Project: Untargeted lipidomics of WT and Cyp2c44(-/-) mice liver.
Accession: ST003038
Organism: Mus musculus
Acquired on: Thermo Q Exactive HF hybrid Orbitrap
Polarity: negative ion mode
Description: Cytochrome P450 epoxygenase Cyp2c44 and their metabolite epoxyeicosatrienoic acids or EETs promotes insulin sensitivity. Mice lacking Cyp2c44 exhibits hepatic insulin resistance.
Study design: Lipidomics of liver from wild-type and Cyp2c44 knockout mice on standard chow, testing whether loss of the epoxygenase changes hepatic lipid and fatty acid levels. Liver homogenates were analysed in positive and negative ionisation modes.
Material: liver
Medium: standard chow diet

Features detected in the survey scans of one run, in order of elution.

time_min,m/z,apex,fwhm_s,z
1.52,337.1302,2.8e5,10,-
1.52,209.0822,2.8e5,9,-
1.52,523.2394,2.7e5,8,-
1.53,501.2349,1.2e6,15,1
1.53,545.2600,9.5e5,15,-
1.53,529.2651,9.5e5,12,-
1.53,487.2553,7.7e5,28,-
1.53,301.1665,7.3e5,20,-
1.53,571.2758,7.1e5,10,-
1.53,573.2551,6.9e5,16,-
1.53,589.2868,6.8e5,20,-
1.53,531.2805,6.8e5,22,-
1.53,603.3025,6.7e5,16,-
1.53,561.2553,6.7e5,16,-
1.53,601.2864,6.6e5,11,-
1.53,455.1921,6.3e5,18,-
1.53,501.2709,5.7e5,31,-
1.53,591.3028,5.4e5,26,-
1.53,345.1926,5.3e5,18,-
1.53,483.2233,5.2e5,18,-
1.53,353.1618,5.0e5,24,-
1.53,617.3182,4.6e5,24,-
1.53,607.2981,4.6e5,20,-
1.53,585.2542,4.5e5,12,-
1.53,605.3185,4.5e5,23,-
1.53,615.3025,4.4e5,20,-
1.53,316.0366,4.4e5,6,-
1.53,541.2647,4.3e5,17,-
1.53,647.3289,4.3e5,19,-
1.53,451.2559,4.2e5,12,-
1.53,629.2821,4.2e5,11,-
1.53,495.2460,4.1e5,18,-
1.53,645.3136,4.1e5,19,-
1.53,425.1822,3.8e5,17,-
1.53,395.1716,3.8e5,19,-
1.53,621.3137,3.8e5,16,-
1.53,613.2851,3.8e5,10,-
1.53,661.3084,3.7e5,17,-
1.53,659.3293,3.7e5,16,-
1.53,511.2173,3.7e5,12,-
1.53,589.3236,3.5e5,25,-
1.53,381.1578,3.4e5,23,-
1.53,631.3333,3.2e5,24,-
1.53,467.1912,3.2e5,17,-
1.53,659.2928,3.2e5,9,-
1.53,353.1382,3.0e5,11,-
1.53,565.2497,3.0e5,15,-
1.53,271.1555,2.9e5,23,-
1.53,603.3388,2.8e5,33,-
1.53,377.1011,2.6e5,15,-
1.55,415.2346,9.9e5,22,-
1.55,391.2136,7.5e5,9,-
1.55,585.2919,4.4e5,9,-
1.55,629.3185,4.1e5,14,-
1.55,545.2968,4.0e5,34,-
1.55,649.3446,3.6e5,18,-
1.55,661.3447,3.4e5,16,-
1.55,437.1594,3.2e5,25,-
1.55,513.2695,3.2e5,31,-
1.55,643.2982,3.1e5,17,-
1.55,673.3444,2.9e5,19,-
1.55,525.2327,2.7e5,6,-
1.57,289.1662,6.3e5,14,-
1.57,377.2190,6.0e5,14,-
1.57,543.2811,5.3e5,24,-
1.57,587.3074,5.3e5,18,-
1.57,225.1136,4.7e5,20,-
1.57,633.3132,4.6e5,22,-
1.57,481.2287,3.8e5,18,-
1.57,425.1598,3.5e5,11,-
1.57,577.3238,3.2e5,27,-
1.57,534.2647,3.2e5,16,-
1.57,599.3075,3.1e5,22,-
1.57,657.3133,3.1e5,9,-
1.57,689.3398,2.8e5,17,-
1.57,633.3496,2.4e5,30,-
1.59,493.2662,7.3e5,28,-
1.59,423.2248,5.9e5,11,-
1.59,355.1773,5.4e5,25,-
1.59,411.2033,5.3e5,30,-
1.59,575.3077,5.2e5,26,-
1.59,365.1015,4.9e5,15,-
1.59,435.2608,4.6e5,16,-
1.59,407.1481,3.5e5,17,-
1.59,281.1400,3.5e5,24,-
1.59,595.2977,3.4e5,18,-
1.59,509.2230,3.4e5,17,-
1.59,420.1515,2.8e5,13,-
1.59,422.1673,2.5e5,15,-
1.59,451.1756,2.3e5,14,-
1.61,409.1641,6.8e5,13,1
1.61,537.2563,4.8e5,23,-
1.61,341.8579,4.0e5,17,-
1.61,229.1448,3.8e5,17,-
1.61,450.1987,3.6e5,16,-
1.61,452.1782,3.5e5,6,-
1.61,395.1480,3.4e5,20,-
1.61,469.2439,3.0e5,30,-
1.61,464.1777,2.7e5,15,-
1.63,455.2292,7.4e5,20,-
1.63,342.8558,5.6e5,11,-
1.63,436.1828,4.3e5,10,-
1.63,434.1668,3.1e5,13,-
1.63,425.2189,2.2e5,27,-
1.65,359.2083,6.8e5,18,-
1.65,243.1604,3.9e5,6,-
1.65,492.2090,3.6e5,17,-
1.65,327.1823,3.3e5,21,-
1.65,510.2202,3.0e5,9,-
1.65,423.1804,2.9e5,19,-
1.65,490.1938,2.2e5,9,-
1.65,522.2203,2.2e5,20,-
1.67,389.1982,1.2e6,6,-
1.67,521.2613,9.0e5,26,-
1.67,399.2033,8.5e5,23,-
1.67,443.2293,8.2e5,26,-
1.67,437.2190,6.3e5,17,-
1.67,494.2248,6.2e5,8,-
1.67,467.2066,6.2e5,7,-
1.67,347.2082,5.3e5,16,-
1.67,381.1930,3.5e5,28,-
1.67,215.1291,3.5e5,12,-
1.67,251.1292,3.0e5,9,-
1.67,481.1864,2.7e5,9,-
1.67,405.2503,2.6e5,9,-
1.67,508.2407,2.6e5,20,-
1.67,506.2259,2.5e5,19,-
1.67,446.2496,2.3e5,8,-
1.67,574.2938,2.2e5,25,-
1.67,548.2371,2.2e5,17,-
1.67,608.2962,1.9e5,20,-
1.67,549.3290,1.9e5,16,-
1.67,478.2755,1.7e5,19,-
1.69,211.0979,1.0e6,8,-
1.69,535.2771,8.9e5,19,1
1.69,563.3077,6.3e5,25,1
1.69,579.3028,5.6e5,22,1
1.69,552.2675,5.3e5,8,-
1.69,285.1713,4.1e5,13,-
1.69,450.1623,3.9e5,11,-
1.69,461.2766,3.9e5,26,-
1.69,423.1440,3.7e5,20,-
1.69,525.2490,3.4e5,7,-
1.69,480.2089,3.3e5,14,-
1.69,508.2043,3.1e5,13,-
1.69,421.1643,3.0e5,13,-
1.69,499.2913,2.8e5,9,-
1.69,478.1933,2.8e5,13,-
1.69,367.1771,2.8e5,16,-
1.69,453.1914,2.8e5,11,-
1.69,567.3023,2.7e5,19,-
1.69,305.1979,2.6e5,5,-
1.69,297.1717,2.5e5,25,-
1.69,536.2362,2.4e5,16,-
1.69,365.1978,2.1e5,25,-
1.69,353.1982,1.9e5,23,-
1.69,568.2634,1.8e5,7,-
1.69,606.2808,1.8e5,21,-
1.69,520.2848,1.7e5,16,-
1.69,609.3147,1.7e5,7,-
1.71,457.2452,5.4e5,34,-
1.71,269.1398,5.3e5,20,-
1.71,459.2610,5.3e5,32,-
1.71,417.2503,5.1e5,22,-
1.71,465.1969,5.0e5,7,-
1.71,227.1293,4.7e5,26,-
1.71,239.1292,4.6e5,17,-
1.71,283.1556,4.3e5,17,-
1.71,427.2342,4.2e5,35,-
1.71,287.1870,3.6e5,9,-
1.71,393.1692,3.2e5,9,-
1.71,559.3125,3.0e5,31,-
1.71,550.2532,2.9e5,22,-
1.71,538.2530,2.5e5,26,-
1.71,623.3283,2.3e5,13,-
1.71,329.1980,2.3e5,25,-
1.71,637.3451,2.2e5,9,-
1.71,562.2941,2.0e5,25,-
1.71,496.2055,2.0e5,6,-
1.71,665.3396,1.9e5,17,-
1.71,206.9732,1.8e5,60,-
1.71,594.2801,1.6e5,23,-
1.72,401.2188,8.0e5,23,-
1.72,547.3129,6.4e5,13,1
1.72,403.2345,5.6e5,23,-
1.72,315.1819,5.4e5,23,-
1.72,549.2919,4.7e5,28,-
1.72,466.1930,4.6e5,16,-
1.72,471.2602,3.9e5,31,-
1.72,306.9102,3.4e5,22,-
1.72,363.2398,2.7e5,6,-
1.72,522.2587,2.6e5,18,-
1.72,566.2460,2.3e5,10,-
1.72,235.9266,2.1e5,38,-
1.72,534.2206,2.1e5,13,-
1.72,519.3166,2.1e5,18,-
1.72,416.2386,2.0e5,7,-
1.72,610.3099,1.8e5,8,-
1.72,548.2775,1.8e5,19,-
1.74,307.9080,8.3e5,22,-
1.74,429.2498,5.5e5,36,-
1.74,524.2361,3.0e5,14,-
1.74,621.3491,2.7e5,21,-
1.74,578.2860,2.1e5,25,-
1.76,408.1521,5.8e5,6,-
1.76,509.2604,5.5e5,23,-
1.76,381.1331,5.3e5,6,-
1.76,343.2134,4.4e5,15,-
1.76,345.2291,4.3e5,6,-
1.76,551.3079,4.0e5,29,-
1.76,439.1752,3.6e5,14,-
1.76,605.3545,2.6e5,17,-
1.76,387.2401,1.7e5,19,-
1.76,597.2918,1.5e5,20,-
1.78,473.2760,6.0e5,26,1
1.78,323.1510,5.0e5,8,-
1.78,221.1187,2.5e5,16,-
1.80,311.1510,5.8e5,25,-
1.80,335.1274,5.4e5,6,-
1.80,253.1449,4.5e5,13,-
1.80,403.2709,2.7e5,6,-
1.80,498.2211,2.2e5,13,-
1.80,490.2313,2.0e5,12,-
1.80,428.2035,1.5e5,9,-
1.80,582.2790,1.5e5,8,-
1.82,257.1399,9.3e5,6,-
1.82,327.2187,8.0e5,7,-
1.82,383.2086,4.1e5,23,-
1.82,531.3170,2.7e5,26,-
1.84,299.1873,1.3e6,6,-
1.84,337.1670,4.9e5,6,-
1.84,482.2249,3.2e5,15,-
1.84,465.1911,2.4e5,9,-
1.84,420.2343,2.1e5,12,-
1.84,455.2072,2.0e5,5,-
1.86,499.3086,7.0e5,5,1
1.86,385.1517,5.4e5,6,-
1.86,493.1878,3.0e5,5,-
1.86,446.2038,2.0e5,9,-
1.86,594.3132,1.5e5,11,-
1.86,705.3709,1.4e5,14,-
1.86,259.1554,1.2e5,11,-
1.86,555.2436,1.1e5,10,-
1.88,241.1450,8.0e5,8,-
1.88,389.2557,1.2e5,5,-
1.90,501.3241,7.2e5,10,-
1.90,325.2030,5.6e5,13,-
1.90,311.1875,3.9e5,7,-
1.90,419.2660,3.2e5,10,-
1.90,273.9604,2.7e5,41,-
1.90,274.9568,2.6e5,42,-
1.90,650.3069,1.2e5,10,-
1.92,269.1763,5.0e5,13,-
1.92,213.1501,3.3e5,10,-
1.92,533.2969,2.7e5,13,-
1.92,275.1506,1.5e5,10,-
1.92,566.2834,1.1e5,6,-
1.92,449.1961,9.4e4,7,-
1.94,271.1919,5.2e5,13,-
1.94,313.2032,3.5e5,9,-
1.94,267.1606,1.7e5,14,-
1.94,546.2994,1.3e5,17,-
1.96,272.9595,1.0e6,42,-
1.96,349.2031,3.7e5,14,-
1.96,453.1750,2.6e5,5,-
1.96,502.3277,2.5e5,8,-
1.96,209.1187,2.3e5,11,-
1.96,632.2968,9.3e4,7,-
1.98,373.2240,5.6e5,10,-
1.98,395.2081,2.6e5,27,-
1.98,477.3074,2.1e5,7,-
1.98,476.2493,2.1e5,8,-
1.98,520.2770,1.0e5,10,-
2.00,285.2078,7.3e5,7,-
2.00,447.1887,4.1e5,11,-
2.00,351.1826,2.4e5,7,-
2.00,207.1031,2.0e5,7,-
2.02,341.1615,1.0e6,7,1
2.02,309.1719,1.0e6,6,1
2.02,397.2241,9.8e5,6,1
2.02,359.2238,9.5e5,5,-
2.02,351.2188,8.0e5,5,-
2.02,341.2342,7.9e5,6,-
2.02,281.1765,7.5e5,5,-
2.02,385.2607,7.1e5,5,-
2.02,399.2397,7.1e5,25,-
2.02,443.2660,7.0e5,6,-
2.02,297.2080,6.7e5,5,-
2.02,413.2554,6.6e5,6,-
2.02,628.3253,6.5e5,5,-
2.02,357.2293,6.5e5,6,-
2.02,319.1924,5.8e5,5,-
2.02,580.3266,5.4e5,6,1
2.02,295.1560,5.3e5,6,-
2.02,383.2450,5.2e5,8,-
2.02,397.2604,5.1e5,5,-
2.02,391.2136,5.1e5,5,-
2.02,441.2867,4.9e5,5,-
2.02,487.2921,4.9e5,7,-
2.02,373.2030,4.8e5,5,-
2.02,367.2136,4.6e5,6,-
2.02,457.2818,4.5e5,6,-
2.02,493.2638,4.5e5,5,-
2.02,537.2554,4.4e5,6,-
2.02,341.1979,4.4e5,27,-
2.02,385.2243,4.4e5,30,-
2.02,325.1666,4.3e5,38,-
2.02,455.2660,4.3e5,7,-
2.02,323.1875,4.2e5,6,-
2.02,469.2811,4.2e5,5,-
2.02,355.2137,4.2e5,8,-
2.02,309.2083,4.2e5,6,-
2.02,427.2709,4.1e5,5,-
2.02,399.2763,4.0e5,5,-
2.02,453.2868,3.9e5,5,-
2.02,369.2292,3.9e5,25,-
2.02,355.2502,3.9e5,5,-
2.02,485.2759,3.7e5,23,-
2.02,415.2714,3.7e5,6,-
2.02,381.2294,3.6e5,10,-
2.02,441.2507,3.6e5,8,-
2.02,431.2661,3.6e5,7,-
2.02,411.2396,3.6e5,25,-
2.02,339.1823,3.5e5,7,-
2.02,471.2967,3.5e5,5,-
2.02,543.3184,3.4e5,7,-
2.02,501.3068,3.4e5,7,-
2.02,439.2709,3.4e5,5,-
2.02,513.3065,3.3e5,7,-
2.02,371.2450,3.3e5,5,-
2.02,339.2186,3.3e5,11,-
2.02,492.2773,3.2e5,5,-
2.02,527.3228,3.1e5,5,-
2.02,475.2920,3.1e5,26,-
2.02,573.3283,3.0e5,21,-
2.02,529.3017,3.0e5,28,1
2.02,403.2711,3.0e5,5,-
2.02,401.2555,2.9e5,8,-
2.02,425.2556,2.9e5,12,-
2.02,527.2853,2.9e5,23,-
2.02,515.3231,2.9e5,5,-
2.02,541.3026,2.9e5,7,-
2.02,379.2504,2.8e5,5,-
2.02,585.3282,2.8e5,15,-
2.02,587.3432,2.8e5,10,-
2.02,395.2447,2.7e5,5,-
2.02,443.3026,2.7e5,5,-
2.02,575.3445,2.7e5,7,-
2.02,459.2978,2.7e5,5,-
2.02,561.3286,2.7e5,23,-
2.02,483.2967,2.6e5,5,-
2.02,571.3491,2.6e5,4,-
2.02,589.3600,2.5e5,15,-
2.02,291.1609,2.5e5,6,-
2.02,483.2600,2.5e5,22,-
2.02,571.3116,2.4e5,22,-
2.02,555.3160,2.4e5,8,-
2.02,343.2498,2.4e5,6,-
2.02,453.2496,2.4e5,18,-
2.02,497.2752,2.4e5,7,-
2.02,557.3333,2.3e5,7,-
2.02,301.2030,2.3e5,7,-
2.02,511.2906,2.3e5,8,-
2.02,615.3390,2.2e5,22,-
2.02,257.1763,2.2e5,4,-
2.02,675.3601,2.2e5,23,-
2.02,599.3439,2.2e5,5,-
2.02,421.2239,2.1e5,15,-
2.02,657.3501,2.1e5,6,-
2.02,511.2545,2.1e5,19,-
2.02,617.3539,2.0e5,15,-
2.02,578.3139,2.0e5,4,-
2.02,525.3074,2.0e5,7,-
2.02,409.1486,1.9e5,6,-
2.02,613.3229,1.9e5,15,-
2.02,485.3100,1.9e5,4,-
2.02,287.2235,1.9e5,7,-
2.02,659.3652,1.9e5,13,-
2.02,407.1486,1.9e5,8,-
2.02,529.3386,1.8e5,4,-
2.02,445.2822,1.8e5,8,-
2.02,689.3749,1.8e5,11,-
2.02,583.3117,1.7e5,13,-
2.02,467.2284,1.7e5,19,-
2.02,423.2036,1.7e5,8,-
2.02,299.2238,1.7e5,5,-
2.02,647.3649,1.7e5,15,-
2.02,525.2696,1.7e5,11,-
2.02,559.3494,1.6e5,6,-
2.02,489.3070,1.6e5,13,-
2.02,533.3328,1.6e5,10,-
2.02,545.3341,1.6e5,13,-
2.02,673.3804,1.6e5,11,-
2.02,404.1567,1.5e5,11,-
2.02,455.1546,1.5e5,14,-
2.02,677.3750,1.5e5,20,-
2.02,279.1608,1.5e5,5,-
2.02,687.3607,1.5e5,18,-
2.02,661.3805,1.5e5,13,-
2.02,560.3140,1.4e5,12,-
